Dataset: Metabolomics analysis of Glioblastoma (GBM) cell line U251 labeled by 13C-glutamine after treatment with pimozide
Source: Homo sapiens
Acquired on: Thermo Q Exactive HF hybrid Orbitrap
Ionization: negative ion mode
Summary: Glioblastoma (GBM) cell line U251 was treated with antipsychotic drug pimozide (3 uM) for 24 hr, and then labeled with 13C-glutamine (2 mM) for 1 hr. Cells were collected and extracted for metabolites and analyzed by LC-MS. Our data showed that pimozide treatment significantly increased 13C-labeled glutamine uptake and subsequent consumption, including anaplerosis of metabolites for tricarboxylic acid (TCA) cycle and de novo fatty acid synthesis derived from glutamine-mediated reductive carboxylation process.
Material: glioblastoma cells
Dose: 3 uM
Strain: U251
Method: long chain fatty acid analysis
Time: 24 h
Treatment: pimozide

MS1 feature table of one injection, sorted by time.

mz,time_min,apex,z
242.164,12.58,1.5e5,-
648.325,12.58,8.0e4,-
638.406,12.58,7.4e4,-
666.309,12.59,1.9e5,-
417.322,12.59,1.3e5,1
690.393,12.59,6.7e4,-
545.289,12.59,6.4e4,-
647.321,12.59,1.9e5,-
403.308,12.59,1.5e5,1
650.442,12.59,7.4e4,-
497.287,12.59,1.6e5,-
637.338,12.59,1.6e5,-
496.270,12.59,9.0e4,-
367.002,12.59,5.8e4,-
695.029,12.60,6.0e4,-
565.244,12.60,5.6e4,-
645.038,12.60,5.5e4,-
564.244,12.61,1.7e5,-
329.141,12.61,1.5e5,1
532.302,12.61,2.8e5,-
635.231,12.61,8.5e4,-
537.310,12.62,1.7e5,-
606.215,12.62,1.1e5,-
467.324,12.62,9.5e4,-
546.319,12.62,1.5e5,-
255.088,12.62,1.0e5,-
257.006,12.62,6.8e4,-
381.019,12.62,5.8e4,-
370.261,12.62,9.6e4,-
202.997,12.62,6.0e4,-
533.300,12.63,7.1e4,-
391.289,12.63,6.4e4,-
505.010,12.63,5.9e4,-
377.273,12.63,5.9e4,-
478.294,12.63,1.4e5,-
550.275,12.64,1.0e5,1
520.305,12.64,1.1e5,-
579.205,12.64,6.4e4,-
691.656,12.64,5.9e4,-
634.372,12.65,8.2e4,-
